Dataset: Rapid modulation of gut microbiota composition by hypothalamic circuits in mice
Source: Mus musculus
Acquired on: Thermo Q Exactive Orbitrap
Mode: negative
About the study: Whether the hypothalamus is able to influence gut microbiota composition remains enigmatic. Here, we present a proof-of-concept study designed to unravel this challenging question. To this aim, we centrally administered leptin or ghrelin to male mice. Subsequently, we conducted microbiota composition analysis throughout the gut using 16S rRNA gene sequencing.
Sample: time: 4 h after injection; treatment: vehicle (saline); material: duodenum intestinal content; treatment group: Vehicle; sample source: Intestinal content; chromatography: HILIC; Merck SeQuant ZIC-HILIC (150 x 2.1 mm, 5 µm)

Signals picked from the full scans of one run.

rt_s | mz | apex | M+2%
450 | 128.9343 | 7.9e5 | -
450 | 178.8162 | 5.8e5 | -
450 | 283.0781 | 5.4e5 | -
450 | 180.8138 | 3.0e5 | -
450 | 503.1778 | 2.7e5 | -
450 | 197.0133 | 2.6e5 | -
450 | 646.3285 | 2.2e5 | -
450 | 133.0105 | 2.0e5 | -
450 | 113.9902 | 1.9e5 | -
450 | 256.0594 | 1.9e5 | -
450 | 133.0209 | 1.8e5 | -
450 | 144.9929 | 1.5e5 | -
450 | 131.0726 | 8.1e4 | -
450 | 137.0368 | 7.9e4 | -
450 | 193.0723 | 7.6e4 | -
450 | 116.0366 | 7.0e4 | -
450 | 126.0321 | 6.8e4 | -
450 | 90.9901 | 6.5e4 | -
450 | 114.0208 | 5.9e4 | -
450 | 187.0984 | 5.2e4 | -
450 | 94.9726 | 5.1e4 | -
450 | 164.0477 | 4.6e4 | -
450 | 325.1842 | 3.5e4 | -
453 | 277.0655 | 2.1e5 | -
453 | 360.1957 | 1.5e5 | -
453 | 207.9946 | 1.3e5 | -
453 | 241.9801 | 8.0e4 | -
453 | 84.0096 | 6.4e4 | -
453 | 144.9246 | 5.9e4 | -
453 | 126.9063 | 5.7e4 | -
453 | 156.0062 | 5.6e4 | -
453 | 90.9932 | 4.9e4 | -
453 | 158.9921 | 4.4e4 | -
456 | 187.0386 | 5.9e5 | -
456 | 225.0079 | 5.5e5 | -
456 | 214.0574 | 5.2e5 | -
456 | 135.9721 | 4.3e5 | -
456 | 154.9997 | 2.8e5 | -
456 | 169.0517 | 2.3e5 | -
456 | 83.0255 | 2.1e5 | -
456 | 213.0079 | 2.0e5 | -
456 | 189.0358 | 1.9e5 | -
456 | 103.0047 | 1.3e5 | -
456 | 96.0099 | 1.3e5 | -
456 | 421.1825 | 1.3e5 | -
456 | 499.2538 | 1.0e5 | -
456 | 113.0006 | 9.7e4 | -
456 | 142.9829 | 9.4e4 | -
456 | 172.0267 | 9.4e4 | -
456 | 227.0086 | 8.9e4 | -
456 | 161.0104 | 8.4e4 | -
456 | 158.0833 | 7.4e4 | -
456 | 289.0678 | 6.1e4 | -
456 | 118.9053 | 6.0e4 | -
456 | 298.0498 | 5.0e4 | -
456 | 165.0315 | 4.6e4 | -
456 | 137.0005 | 4.3e4 | -
456 | 173.0828 | 4.2e4 | -
460 | 134.8664 | 7.9e5 | -
460 | 595.2888 | 7.8e5 | -
460 | 305.0125 | 7.4e5 | -
460 | 86.0001 | 6.6e5 | -
460 | 498.2888 | 6.2e5 | -
460 | 318.9629 | 5.8e5 | -
460 | 136.8644 | 4.3e5 | -
460 | 320.9599 | 3.3e5 | -
460 | 413.2769 | 1.7e5 | -
460 | 184.9935 | 1.4e5 | -
460 | 340.2242 | 1.3e5 | -
460 | 383.0468 | 8.2e4 | -
460 | 138.0208 | 8.0e4 | -
460 | 63.9925 | 6.4e4 | -
460 | 116.9084 | 6.2e4 | -
460 | 352.9242 | 5.6e4 | -
460 | 160.8980 | 5.0e4 | -
460 | 160.0627 | 4.6e4 | -
460 | 159.0315 | 4.5e4 | -
463 | 204.1247 | 7.1e5 | -
463 | 166.9946 | 2.7e5 | -
463 | 192.0345 | 1.8e5 | -
463 | 303.2329 | 1.6e5 | -
466 | 175.0360 | 8.6e5 | -
466 | 71.0139 | 6.0e5 | -
466 | 87.0093 | 6.0e5 | -
466 | 239.0775 | 6.0e5 | -
466 | 175.0429 | 3.5e5 | -
466 | 506.3244 | 3.3e5 | -
466 | 182.9978 | 2.0e5 | -
466 | 279.0357 | 1.7e5 | -
466 | 190.0364 | 8.3e4 | -
466 | 122.0261 | 6.8e4 | -
466 | 138.8613 | 6.7e4 | -
469 | 174.0178 | 8.8e5 | -
469 | 302.9678 | 6.8e5 | -
469 | 599.3207 | 5.5e5 | -
469 | 690.3188 | 5.5e5 | -
469 | 304.9649 | 5.1e5 | -
469 | 321.0462 | 4.4e5 | -
469 | 113.0257 | 3.1e5 | -
469 | 90.9805 | 2.3e5 | -
469 | 336.9290 | 2.1e5 | -
469 | 73.0296 | 2.0e5 | -
469 | 276.0360 | 1.8e5 | -
469 | 338.9263 | 1.7e5 | -
469 | 355.0096 | 1.4e5 | -
469 | 127.0049 | 1.1e5 | -
469 | 467.3006 | 8.9e4 | -
469 | 121.0056 | 8.8e4 | -
469 | 293.0504 | 8.3e4 | -
472 | 243.0621 | 7.6e5 | -
472 | 184.9589 | 4.9e5 | -
472 | 91.0272 | 2.8e5 | -
472 | 273.0200 | 2.5e5 | -
472 | 496.2728 | 1.7e5 | -
472 | 433.2455 | 1.1e5 | -
472 | 121.0307 | 7.9e4 | -
472 | 139.0049 | 7.7e4 | -
472 | 229.9374 | 6.5e4 | -
472 | 136.0528 | 6.5e4 | -
472 | 88.0045 | 5.6e4 | -
476 | 80.9752 | 6.6e5 | -
476 | 204.0307 | 4.9e5 | -
476 | 208.9863 | 4.0e5 | -
476 | 207.0515 | 3.9e5 | -
476 | 399.2615 | 3.3e5 | -
476 | 245.9841 | 2.6e5 | -
476 | 210.9837 | 2.5e5 | -
476 | 226.0127 | 1.2e5 | -
476 | 159.0673 | 6.5e4 | -
476 | 118.0173 | 6.4e4 | -
476 | 155.8752 | 5.7e4 | -
476 | 435.2753 | 5.5e4 | -
476 | 94.9726 | 4.3e4 | -
479 | 231.9319 | 7.5e5 | -
479 | 195.0517 | 7.4e5 | -
479 | 68.9958 | 7.3e5 | -
479 | 149.0465 | 4.1e5 | -
479 | 190.9293 | 2.9e5 | -
479 | 140.9873 | 2.6e5 | -
479 | 182.9828 | 2.3e5 | -
479 | 326.2083 | 1.7e5 | -
479 | 146.9398 | 1.3e5 | -
479 | 159.0312 | 7.5e4 | -
479 | 137.0367 | 4.9e4 | -
479 | 188.0570 | 4.8e4 | -
479 | 182.9229 | 4.3e4 | -
482 | 266.0878 | 8.1e5 | -
482 | 220.0830 | 2.9e5 | -
482 | 84.9912 | 1.2e5 | -
482 | 325.2386 | 4.1e4 | -
486 | 850.5635 | 8.1e5 | -
486 | 155.0110 | 4.4e5 | -
486 | 125.9922 | 2.1e5 | -
486 | 64.9702 | 1.9e5 | -
486 | 91.0289 | 1.6e5 | -
486 | 80.9629 | 7.2e4 | -
486 | 452.3021 | 6.1e4 | -
489 | 150.0240 | 7.4e4 | -
489 | 471.2822 | 5.7e4 | -
489 | 520.2668 | 5.7e4 | -
492 | 385.2456 | 6.6e5 | -
492 | 348.1930 | 1.4e5 | -
496 | 397.2456 | 8.9e5 | -
496 | 161.0466 | 3.5e5 | -
496 | 524.2979 | 2.9e5 | -
496 | 143.0361 | 2.7e5 | -
496 | 800.5467 | 2.0e5 | -
496 | 514.3237 | 1.4e5 | -
496 | 256.0936 | 9.4e4 | -
496 | 125.0257 | 3.0e4 | -
499 | 627.3734 | 6.9e5 | -
499 | 344.2192 | 3.8e5 | -
499 | 526.3236 | 2.7e5 | -
499 | 441.2715 | 1.5e5 | -
499 | 89.1764 | 9.1e4 | -
499 | 378.2036 | 8.0e4 | -
499 | 540.3390 | 7.8e4 | -
499 | 470.2982 | 6.7e4 | -
502 | 213.1250 | 3.6e5 | -
502 | 332.1648 | 3.0e5 | -
502 | 293.1504 | 2.7e5 | -
502 | 389.2043 | 3.2e4 | -
505 | 334.1772 | 4.6e5 | -
505 | 184.0753 | 4.3e5 | -
505 | 492.3134 | 2.2e5 | -
505 | 144.1041 | 2.0e5 | -
505 | 238.1298 | 1.8e5 | -
505 | 211.0939 | 1.5e5 | -
505 | 186.0724 | 1.4e5 | -
505 | 455.2485 | 9.8e4 | -
505 | 195.1012 | 7.0e4 | -
505 | 397.2195 | 5.0e4 | -
505 | 204.1247 | 3.8e4 | -
509 | 180.0167 | 4.5e5 | -
509 | 248.1142 | 3.7e5 | -
509 | 676.3399 | 2.7e5 | -
509 | 188.0935 | 2.2e5 | -
509 | 778.5631 | 2.0e5 | -
509 | 571.3458 | 1.1e5 | -
509 | 140.0114 | 1.1e5 | -
